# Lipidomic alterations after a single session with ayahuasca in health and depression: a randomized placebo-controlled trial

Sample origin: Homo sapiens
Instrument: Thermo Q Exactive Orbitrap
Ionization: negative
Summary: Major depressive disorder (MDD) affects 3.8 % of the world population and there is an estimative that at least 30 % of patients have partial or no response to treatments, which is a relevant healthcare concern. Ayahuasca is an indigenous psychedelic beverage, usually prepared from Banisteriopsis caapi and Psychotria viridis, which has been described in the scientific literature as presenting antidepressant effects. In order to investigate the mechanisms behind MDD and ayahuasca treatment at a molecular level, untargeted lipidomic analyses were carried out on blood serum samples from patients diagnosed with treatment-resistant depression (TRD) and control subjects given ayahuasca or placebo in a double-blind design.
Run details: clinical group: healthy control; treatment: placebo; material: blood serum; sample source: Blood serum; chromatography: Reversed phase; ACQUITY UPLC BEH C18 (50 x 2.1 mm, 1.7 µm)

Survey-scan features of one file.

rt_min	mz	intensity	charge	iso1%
3.51	149.0606	7.6e4	-	-
3.51	418.9542	7.5e4	-	-
3.52	203.0295	4.3e5	-	-
3.52	428.9149	1.3e5	-	-
3.52	417.3221	1.1e5	-	-
3.52	206.9804	9.5e4	-	-
3.52	189.9795	8.4e4	-	-
3.52	194.9401	8.1e4	-	-
3.52	401.9997	7.6e4	-	-
3.53	314.9803	2.0e5	-	-
3.53	188.0352	1.5e5	-	-
3.53	211.9314	1.1e5	-	-
3.53	251.1481	8.0e4	-	-
3.53	357.9742	7.9e4	-	-
3.53	111.0199	7.3e4	-	-
3.53	529.8523	7.3e4	-	-
3.54	284.0300	3.8e5	-	-
3.54	476.9845	3.0e5	-	-
3.54	216.9164	1.9e5	-	-
3.54	408.8695	1.8e5	-	-
3.54	412.8737	1.7e5	-	-
3.54	378.9849	1.5e5	-	-
3.54	286.9510	1.1e5	-	-
3.54	112.0016	1.0e5	-	-
3.54	194.9280	1.0e5	-	-
3.54	169.0169	8.5e4	-	-
3.54	550.8397	8.1e4	-	-
3.54	188.0051	7.9e4	-	-
3.54	221.0666	7.4e4	-	-
3.54	363.0076	7.3e4	-	-
3.56	125.9000	1.1e5	-	-
3.56	327.1805	9.7e4	-	-
3.56	188.9719	8.7e4	-	-
3.56	339.2902	7.5e4	-	-
3.57	141.0112	2.7e5	-	-
3.58	290.9060	1.2e5	-	-
3.58	353.9290	8.4e4	-	-
3.59	330.9469	1.6e5	-	-
3.59	305.2485	1.6e5	-	-
3.59	216.9203	1.6e5	-	-
